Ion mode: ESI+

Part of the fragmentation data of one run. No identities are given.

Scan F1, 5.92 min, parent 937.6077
133.0883:1 184.0688:1 307.2635:4 308.2649:3 325.3238:2 326.3303:1 539.3393:1 639.3486:1 823.5099:2 933.6580:4 934.6549:3 935.5214:1 935.6746:1 937.6068:100

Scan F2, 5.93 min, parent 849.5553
149.0974:1 307.2643:3 308.2701:1 323.3102:1 325.3173:5 326.3228:2 551.3061:1 735.4507:1 845.6009:4 846.6035:3 847.4519:1 847.5084:1 847.6177:1 849.5539:100

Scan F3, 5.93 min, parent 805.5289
133.0871:1 184.0721:1 307.2599:1 308.2658:1 325.3212:3 507.2728:3 691.4242:3 801.4888:1 801.5715:2 802.5108:1 802.5779:2 803.4513:2 803.5059:2 805.5279:100

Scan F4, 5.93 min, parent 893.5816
307.2571:3 308.2684:4 309.2677:2 325.3174:5 326.3240:2 367.3436:1 779.4802:3 780.5010:1 855.6329:2 873.5603:1 889.6324:3 890.6172:3 891.5171:3 893.5806:100

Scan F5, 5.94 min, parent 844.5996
89.0589:9 133.0866:15 177.1042:12 184.0738:6 251.0795:5 307.2625:100 308.2668:15 325.3213:35 439.3407:5 735.4513:8 840.4728:7 842.5297:24 843.0232:10 844.6024:63

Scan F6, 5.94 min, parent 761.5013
171.1017:1 227.1247:1 307.2672:2 325.3219:3 415.1833:1 497.2791:1 647.4020:1 757.5435:4 758.4438:2 758.5453:3 759.3658:1 759.4561:4 759.5180:2 761.5016:100

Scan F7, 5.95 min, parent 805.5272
161.1049:2 307.2596:3 308.2660:4 325.3214:8 331.2372:2 337.1978:2 415.1814:2 535.3140:3 623.3891:2 692.4295:2 801.5385:3 801.5781:2 803.4505:4 805.5266:100

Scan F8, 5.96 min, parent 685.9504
89.0580:36 133.0878:75 155.0988:19 169.0852:19 177.1132:25 221.1348:23 290.6913:16 677.4445:30 683.3643:23 683.4155:25 683.4598:21 683.5025:24 683.9795:25 685.9507:100

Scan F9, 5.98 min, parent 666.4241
89.0607:11 133.0842:4 177.1109:9 221.1362:5 254.1426:5 294.7123:5 603.4131:6 651.3778:4 655.4252:7 663.3541:4 663.4114:16 663.9368:33 664.4400:37 666.4153:100

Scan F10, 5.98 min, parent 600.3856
85.0999:6 89.0606:15 111.1167:6 133.0842:14 177.1107:8 199.1269:8 221.1388:10 243.1523:6 589.3906:7 589.8848:6 597.3689:13 597.8935:22 598.4002:18 600.3776:100

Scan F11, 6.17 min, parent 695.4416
85.1030:3 89.0605:6 124.0789:3 133.0870:7 144.0756:7 155.0978:3 177.1116:4 221.1407:4 265.1653:3 684.9551:3 692.4276:6 692.9619:30 693.4742:73 695.4377:100

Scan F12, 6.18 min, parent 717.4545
85.1031:2 89.0583:14 99.1168:3 133.0855:9 177.1113:12 191.1102:2 221.1408:4 227.1207:2 265.1598:4 706.9657:4 714.4470:4 714.9727:47 715.4758:33 717.4495:100

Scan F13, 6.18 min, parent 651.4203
89.0598:17 133.0868:23 155.0990:8 177.1130:22 199.1251:14 221.1400:10 232.1311:9 265.1667:11 315.2873:7 640.4199:11 640.9192:12 648.4053:19 648.9318:55 649.4435:100

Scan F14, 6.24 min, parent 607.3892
85.1003:4 89.0598:8 133.0853:11 177.1119:7 221.1404:5 232.1300:2 243.1508:3 505.2950:3 596.3943:4 596.8976:5 604.3779:9 604.9045:19 605.4125:22 607.3840:100

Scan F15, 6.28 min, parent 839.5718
133.0949:1 184.0743:1 353.3136:1 371.3340:1 393.3100:1 394.2961:1 467.3490:1 818.5733:1 835.6175:3 836.5279:1 836.6185:2 837.0714:1 837.5562:6 839.5701:100

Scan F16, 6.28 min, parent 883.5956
89.0619:1 133.0830:1 227.1280:1 371.3334:1 393.3069:1 879.6434:5 880.6449:2 881.5775:2 881.6670:1 883.5967:100

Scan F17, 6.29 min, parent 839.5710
133.0855:1 184.0722:1 371.3232:1 393.3105:1 835.6190:3 836.6136:2 837.5546:4 839.5694:100

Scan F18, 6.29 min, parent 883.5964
85.1046:1 133.0859:2 177.1112:1 371.3288:1 393.3074:1 515.3665:1 879.6408:3 880.5733:1 880.6526:2 881.5922:2 883.5959:100

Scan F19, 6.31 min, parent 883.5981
89.0584:1 133.0876:1 393.3046:1 863.6130:1 879.6395:3 880.5561:1 880.6394:2 881.5394:1 881.5799:1 883.5966:100

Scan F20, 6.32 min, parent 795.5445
407.3225:1 408.3263:1 791.5959:3 792.5942:2 793.5284:2 795.5428:100

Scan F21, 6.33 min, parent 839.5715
133.0855:1 835.6213:3 836.6204:2 837.5538:1 837.6262:1 839.5701:100

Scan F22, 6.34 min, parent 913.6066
133.0853:2 177.1120:1 282.2817:1 385.3487:1 407.3211:2 472.8067:1 531.3679:1 611.3052:1 909.6542:5 910.6559:3 911.6660:1 913.6077:100

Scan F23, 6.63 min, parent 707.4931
704.5407:1 707.4920:100

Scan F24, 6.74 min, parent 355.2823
282.2824:1 309.3254:1 353.3532:25 355.2817:100

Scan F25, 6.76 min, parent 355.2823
309.3302:3 353.3526:51 355.2816:100

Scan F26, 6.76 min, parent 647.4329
89.0603:3 133.0828:3 159.1216:3 208.1261:2 270.3123:3 276.1970:3 291.0936:3 369.3177:3 374.2440:3 391.2933:5 627.4683:3 644.0209:3 645.4370:6 647.4333:100

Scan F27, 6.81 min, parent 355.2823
221.1491:1 282.2785:1 308.3089:1 309.3279:1 327.3418:1 353.3528:16 355.2819:100

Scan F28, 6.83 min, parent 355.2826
93.0715:1 119.0887:1 184.0692:1 309.3279:2 314.1258:1 353.3527:15 355.2816:100

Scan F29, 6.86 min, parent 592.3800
89.0617:6 133.0854:5 177.1122:3 232.1302:2 333.1890:2 374.2610:3 421.2408:2 581.3912:5 581.8886:3 582.4110:3 589.4236:47 589.8985:12 590.4148:22 592.3788:100

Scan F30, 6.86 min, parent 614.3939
133.0835:10 155.1778:8 177.1103:12 188.1115:9 195.1205:7 232.1295:8 581.8877:8 597.4524:7 611.3909:18 611.4914:8 611.9089:16 612.4136:29 612.4868:9 614.3954:100

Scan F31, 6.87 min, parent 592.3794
89.0594:4 133.0843:7 166.0900:4 232.1300:5 276.1566:4 281.3033:4 411.3618:11 483.2878:4 581.3870:4 581.8852:6 589.4252:72 589.9012:10 590.4310:50 592.3798:100

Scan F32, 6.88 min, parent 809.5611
109.0616:1 137.0978:1 347.1596:1 355.2837:1 407.3203:1 445.2662:1 641.0874:1 805.6069:1 806.4745:1 806.5254:3 806.5798:2 807.4366:1 807.5225:3 809.5604:100

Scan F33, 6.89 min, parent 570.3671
89.0591:7 97.0987:3 133.0851:6 177.1131:5 210.1158:4 330.7318:3 385.2625:3 415.3169:3 537.8578:4 559.3752:5 567.3958:8 567.8890:7 568.3890:13 570.3669:100

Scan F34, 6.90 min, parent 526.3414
89.0603:7 133.0844:6 166.0890:3 177.1140:4 188.1042:3 221.1396:4 232.1276:3 515.3523:4 515.8483:4 523.3416:3 523.8295:3 523.8604:4 524.3608:4 526.3394:100

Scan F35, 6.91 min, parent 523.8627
89.0598:94 133.0854:79 166.0930:32 177.1125:49 188.1048:47 210.1184:66 243.1519:29 254.1417:47 417.2403:57 417.7396:31 515.3505:100 515.8488:81 521.3295:42 521.3788:41

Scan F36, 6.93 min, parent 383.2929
85.1033:4 88.0387:2 97.1027:4 109.1007:3 128.0332:13 129.0370:4 135.1168:3 145.0608:100 146.0649:7 165.1614:3 239.2347:8 381.3350:4 381.3833:4 383.2933:56

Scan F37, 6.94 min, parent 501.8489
89.0602:93 133.0833:34 144.0771:28 166.0893:36 177.1116:40 188.1072:27 210.1137:38 232.1253:26 254.1481:25 330.7454:23 395.2244:45 493.3410:34 493.8370:25 499.3693:100

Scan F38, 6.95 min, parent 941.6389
89.0577:1 133.0880:1 221.1337:1 465.3303:1 466.3390:1 497.3563:1 545.3298:1 615.4357:1 937.6874:5 938.6908:2 939.5948:1 939.6573:1 939.6762:1 941.6380:100

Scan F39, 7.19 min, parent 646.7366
89.0591:8 133.0846:7 166.0891:4 177.1109:9 221.1355:4 232.1284:5 639.4135:4 639.7369:5 640.0696:5 643.4437:6 643.7605:7 644.7272:5 645.0825:26 646.7349:100

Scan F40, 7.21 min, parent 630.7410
89.0606:75 133.0854:31 166.0890:36 177.1142:42 188.1033:33 221.1378:27 232.1310:20 325.2701:96 419.2245:22 624.7256:21 625.0645:24 628.4072:81 628.9123:29 630.7421:100

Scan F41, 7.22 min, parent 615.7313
89.0599:78 133.0867:68 166.0886:44 177.1104:46 188.1022:38 210.1162:40 232.1319:29 254.1398:25 276.1540:37 344.2553:31 610.0500:46 610.3881:50 610.7238:34 615.7276:100

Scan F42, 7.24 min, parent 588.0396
89.0601:15 124.0809:5 133.0860:16 144.0760:5 166.0905:10 177.1124:10 188.1031:8 221.1387:5 232.1299:6 254.1425:5 584.8827:5 586.0280:6 586.3785:9 588.0322:100

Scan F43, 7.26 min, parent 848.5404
89.0593:3 133.0867:2 166.0889:1 177.1123:2 283.2639:10 284.2654:2 424.3535:2 815.5389:1 837.5553:1 838.0540:2 845.5352:1 846.0617:24 846.5647:25 848.5404:100

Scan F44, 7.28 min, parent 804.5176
89.0599:5 133.0853:4 177.1116:3 265.1642:1 283.2625:15 284.2676:3 551.3070:1 793.5247:1 794.0319:1 800.5646:1 801.4998:1 802.0349:21 802.5417:16 804.5134:100

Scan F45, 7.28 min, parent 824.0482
89.0592:13 117.0891:8 133.0847:20 144.0746:10 177.1143:15 221.1402:8 283.2611:8 333.1959:7 793.5283:10 794.5320:8 821.5016:10 821.5659:16 822.0737:15 824.0477:100

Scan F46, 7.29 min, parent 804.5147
89.0601:3 133.0852:3 177.1122:3 221.1375:2 283.2644:8 284.2683:2 313.3094:1 793.5220:2 794.0281:1 794.5222:1 801.5083:1 802.0350:29 802.5396:27 804.5134:100

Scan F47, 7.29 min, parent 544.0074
89.0587:7 133.0870:12 166.0891:6 177.1132:6 188.1035:7 221.1367:3 377.2160:3 536.6767:4 540.8625:3 541.3735:3 541.4149:3 542.0032:6 542.3396:6 544.0063:100

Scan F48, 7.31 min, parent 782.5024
89.0600:2 133.0867:3 177.1119:3 221.1386:1 265.1640:1 283.2621:2 313.3128:1 771.5060:2 772.0139:2 779.4951:2 779.5510:2 780.0230:29 780.5248:26 782.5002:100

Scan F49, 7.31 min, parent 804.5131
89.0600:6 133.0850:6 166.0883:2 177.1164:2 283.2645:8 397.3439:3 760.9860:2 771.5096:5 772.0100:3 794.0164:3 801.4998:2 802.0373:20 802.5364:23 804.5141:100

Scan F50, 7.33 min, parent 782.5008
89.0583:3 133.0849:4 177.1154:3 397.3409:2 419.3234:4 749.4950:2 749.9987:4 750.5004:2 771.5104:2 772.0132:2 779.5464:8 780.0227:24 780.5259:26 782.5009:100

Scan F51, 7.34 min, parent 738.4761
89.0599:3 133.0851:3 177.1129:2 199.1260:1 221.1375:1 377.2133:1 727.4821:2 727.9841:2 728.4848:1 735.4626:1 735.5214:3 735.9950:22 736.4969:21 738.4736:100

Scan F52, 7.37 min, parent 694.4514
89.0601:3 133.0854:4 166.0896:1 177.1126:3 199.1245:1 221.1386:2 243.1516:1 265.1649:1 683.4542:3 683.9615:3 691.4971:3 691.9700:20 692.4718:16 694.4481:100

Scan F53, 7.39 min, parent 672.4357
89.0593:3 133.0868:4 177.1128:3 232.1276:1 283.2642:2 366.2693:1 639.9293:1 661.4444:3 661.9465:3 662.4482:1 669.4295:1 669.9567:18 670.4594:15 672.4341:100

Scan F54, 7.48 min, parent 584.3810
89.0598:4 133.0872:5 166.0903:3 188.1027:2 210.1162:2 254.1424:3 377.2150:2 439.2498:2 461.2706:2 573.3889:5 573.8930:4 581.9028:8 582.4023:5 584.3815:100

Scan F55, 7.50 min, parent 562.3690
89.0598:3 133.0873:3 166.0902:3 177.1089:2 188.1036:2 210.1157:1 232.1292:1 439.2542:1 439.7599:2 551.3762:3 551.8784:2 559.8895:5 560.3914:4 562.3691:100

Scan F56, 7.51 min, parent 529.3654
89.0590:100 133.0871:62 144.0771:39 166.0904:47 177.1142:48 188.1037:48 210.1162:23 221.1370:21 232.1290:45 254.1415:19 526.3405:31 526.3807:76 527.3855:21 529.3626:54

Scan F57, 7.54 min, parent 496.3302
89.0598:4 133.0853:4 155.0995:1 166.0899:2 177.1109:3 188.1028:2 232.1292:2 373.2166:4 485.3392:4 485.8410:2 493.3186:2 493.8488:1 494.5684:1 496.3295:100

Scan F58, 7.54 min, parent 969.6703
89.0608:1 133.0864:1 965.7161:5 966.7195:2 967.7203:1 969.6701:100

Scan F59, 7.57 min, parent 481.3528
81.0707:1 89.0581:1 133.0879:1 177.1120:1 221.1374:2 225.1568:1 226.1504:1 239.2328:1 242.1830:1 463.3647:1 478.3281:2 479.3475:9 479.4250:1 481.3555:100

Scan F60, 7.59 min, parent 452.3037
89.0606:2 133.0849:4 144.0741:1 155.0994:2 177.1140:2 210.1087:1 215.0870:1 221.1409:1 265.1707:1 283.3090:1 377.2154:1 435.3294:3 449.3020:2 452.3030:100

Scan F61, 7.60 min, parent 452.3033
89.0613:3 98.0656:2 122.0692:2 124.1005:2 133.0871:2 145.1021:2 187.1470:2 198.1641:1 282.2762:2 330.1882:1 434.3665:2 435.3127:2 450.3493:2 452.3023:100

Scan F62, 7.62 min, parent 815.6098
89.0601:35 133.0842:37 177.1159:30 184.0741:76 221.1371:24 265.1613:17 269.2828:11 354.2163:13 357.3334:16 811.5434:23 812.5461:16 813.5059:16 813.5517:12 815.6058:100

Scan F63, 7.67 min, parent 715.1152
89.0612:7 102.0671:3 133.0852:7 166.0905:3 177.1099:3 188.1056:4 331.1981:4 349.2437:4 707.7861:4 711.5273:5 712.4747:3 713.1266:26 713.4648:24 715.1158:100

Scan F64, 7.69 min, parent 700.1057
89.0605:10 133.0868:12 144.0757:4 166.0912:4 177.1113:7 210.1162:3 221.1395:5 639.5045:8 683.5244:6 692.7792:4 693.0963:4 697.4713:4 698.4479:28 700.1044:100

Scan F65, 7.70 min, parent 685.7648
89.0597:5 124.0803:3 133.0850:7 144.0753:2 177.1109:8 421.2421:3 678.1038:4 678.4455:4 682.4664:3 683.4698:4 683.5339:4 683.7751:22 684.1104:28 685.7626:100

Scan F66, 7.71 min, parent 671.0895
89.0604:5 102.0673:3 133.0865:7 144.0782:4 166.0907:3 177.1123:7 188.1038:5 336.2610:3 579.3320:2 663.4241:6 663.7686:2 669.1018:19 669.4390:23 671.0875:100

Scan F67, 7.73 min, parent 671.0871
89.0592:6 133.0851:4 144.0749:4 166.0885:5 177.1138:6 188.1046:4 221.1170:3 232.1302:4 254.1398:3 279.8269:3 669.0934:20 669.4332:18 669.4823:6 671.0907:100

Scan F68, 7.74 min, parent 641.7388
89.0601:8 133.0851:7 144.0779:3 166.0903:6 177.1097:3 188.1015:3 221.1391:2 254.1402:2 634.0753:4 634.4067:3 634.7496:2 639.7500:13 640.0859:14 641.7372:100

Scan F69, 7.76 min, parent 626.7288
89.0598:5 133.0856:5 144.0752:2 166.0905:3 177.1124:4 188.1029:4 210.1154:3 221.1387:3 619.3953:3 619.7352:4 623.0328:10 624.0363:6 625.0698:8 626.7260:100

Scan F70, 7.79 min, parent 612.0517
89.0600:8 133.0855:5 144.0787:3 166.0893:5 177.1114:7 188.1029:4 232.1295:5 254.1427:4 358.2664:3 520.6249:4 604.7243:4 605.0553:3 610.3964:13 612.0497:100

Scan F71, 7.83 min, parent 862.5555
89.0592:3 133.0846:3 177.1130:2 311.2910:3 312.2948:2 829.5522:3 830.0543:2 830.5546:2 858.6086:1 858.6418:1 859.5530:1 860.0764:18 860.5802:20 862.5552:100

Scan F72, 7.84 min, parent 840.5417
89.0602:2 133.0850:2 177.1128:2 221.1365:1 377.2155:1 807.5440:2 808.0430:2 808.5334:1 835.5785:2 836.5788:51 837.5817:23 838.0648:18 838.5710:21 840.5415:100

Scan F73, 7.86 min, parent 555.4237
89.0595:1 130.1004:1 133.0862:2 177.1109:1 188.1049:1 396.3549:1 553.3499:36 553.6841:27 555.4233:100

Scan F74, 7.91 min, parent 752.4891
89.0595:2 133.0870:2 177.1149:2 254.1416:1 719.4859:2 719.9903:3 720.4921:1 741.5074:1 741.9991:2 748.5267:7 749.5260:4 750.0110:17 750.5146:17 752.4896:100

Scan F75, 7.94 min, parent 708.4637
89.0595:2 133.0851:2 177.1121:2 221.1376:1 265.1650:1 675.4619:1 675.9643:1 697.4727:3 697.9727:2 698.4750:1 705.4973:1 705.9851:19 706.4871:15 708.4634:100

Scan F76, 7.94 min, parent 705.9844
89.0596:20 133.0855:19 166.0906:8 177.1121:14 199.1264:4 221.1381:7 549.3181:4 675.4625:11 675.9609:7 697.4692:8 697.9745:12 698.4774:6 703.4989:100 705.9841:70

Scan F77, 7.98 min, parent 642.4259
89.0597:3 133.0854:4 155.0992:1 177.1125:4 199.1262:2 221.1399:2 243.1522:1 265.1643:1 631.4333:3 631.9347:3 632.4370:1 639.9456:12 640.4484:10 642.4245:100

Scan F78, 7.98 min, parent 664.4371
89.0600:3 133.0851:2 177.1118:2 232.1293:1 254.1428:1 298.1720:1 631.4368:1 631.9363:1 653.4454:3 653.9470:2 654.4501:1 661.9597:11 662.4615:8 664.4374:100

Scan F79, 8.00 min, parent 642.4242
89.0596:2 133.0855:3 177.1127:2 210.1178:1 221.1395:1 232.1291:1 254.1425:1 609.4213:1 631.4319:3 631.9356:2 632.4337:1 639.9456:12 640.4484:9 642.4240:100

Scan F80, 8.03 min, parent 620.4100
89.0596:3 133.0851:2 331.9523:2 393.9713:3 475.9922:3 477.9902:2 540.0054:6 558.0153:3 587.4064:2 587.9042:2 609.4227:3 617.9328:7 618.4351:5 620.4106:100

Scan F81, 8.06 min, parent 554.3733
89.0601:5 133.0856:6 155.0996:2 166.0915:1 177.1121:4 188.1026:1 199.1260:1 210.1158:1 417.2420:1 543.3807:3 543.8837:2 551.8945:3 552.3921:2 554.3719:100

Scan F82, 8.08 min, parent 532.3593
89.0595:3 133.0854:3 155.0996:1 166.0903:1 177.1117:2 188.1039:1 210.1158:1 232.1304:1 395.2267:2 521.3679:3 521.8687:2 529.8809:1 530.3824:1 532.3588:100

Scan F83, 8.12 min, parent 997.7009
89.0609:1 993.7539:2 994.6769:1 994.7468:1 997.7023:100

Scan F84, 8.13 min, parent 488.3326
89.0595:3 133.0854:3 144.0775:1 155.1003:2 166.0888:1 177.1120:2 188.1042:1 199.1259:1 210.1163:1 232.1290:1 351.2015:2 477.3387:1 477.8411:1 488.3317:100

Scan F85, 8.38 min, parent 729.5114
117.0930:4 133.0855:4 153.1340:3 195.1531:3 268.2140:4 331.2754:3 520.8171:4 531.3414:5 656.9500:3 726.5288:7 726.5724:4 727.4832:13 727.5319:7 729.5091:100

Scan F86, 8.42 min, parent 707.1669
339.3226:17 357.0704:14 361.0296:11 372.1069:9 373.1042:16 429.0893:11 431.1001:15 703.4711:12 703.5110:21 703.9640:10 704.5178:17 705.4528:14 705.5067:15 707.1678:100

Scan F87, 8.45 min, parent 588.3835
133.0861:11 137.1081:9 165.0873:14 227.2009:9 281.3042:10 331.1813:9 356.9913:10 413.9923:10 558.0154:39 585.3776:10 585.4427:23 586.0473:50 586.4214:24 588.3829:100

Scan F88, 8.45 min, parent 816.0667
87.0093:12 99.0807:14 157.1240:11 184.0735:45 195.1482:16 204.1514:14 233.1695:17 811.5980:13 812.5670:13 813.5150:13 813.5774:27 814.5114:15 814.5593:21 816.0667:100

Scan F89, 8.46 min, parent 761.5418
101.0713:5 114.0567:4 171.1012:6 173.1311:6 213.1668:5 291.2158:7 316.2069:6 368.3220:5 757.5281:8 757.9963:6 758.5252:10 759.4216:7 759.5529:13 761.5366:100

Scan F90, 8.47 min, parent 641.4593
93.0683:4 125.0934:6 177.1131:4 195.0626:4 240.0637:4 265.1166:4 286.8554:4 301.2086:5 432.2727:4 638.4446:4 638.5049:5 638.6202:6 639.4772:21 641.4592:100

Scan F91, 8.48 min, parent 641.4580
82.0707:4 85.0961:4 89.0599:4 173.0656:5 199.1856:3 203.1263:4 215.1298:4 259.1541:4 330.2641:3 369.3270:4 455.3687:4 638.7283:4 639.4235:11 641.4598:100
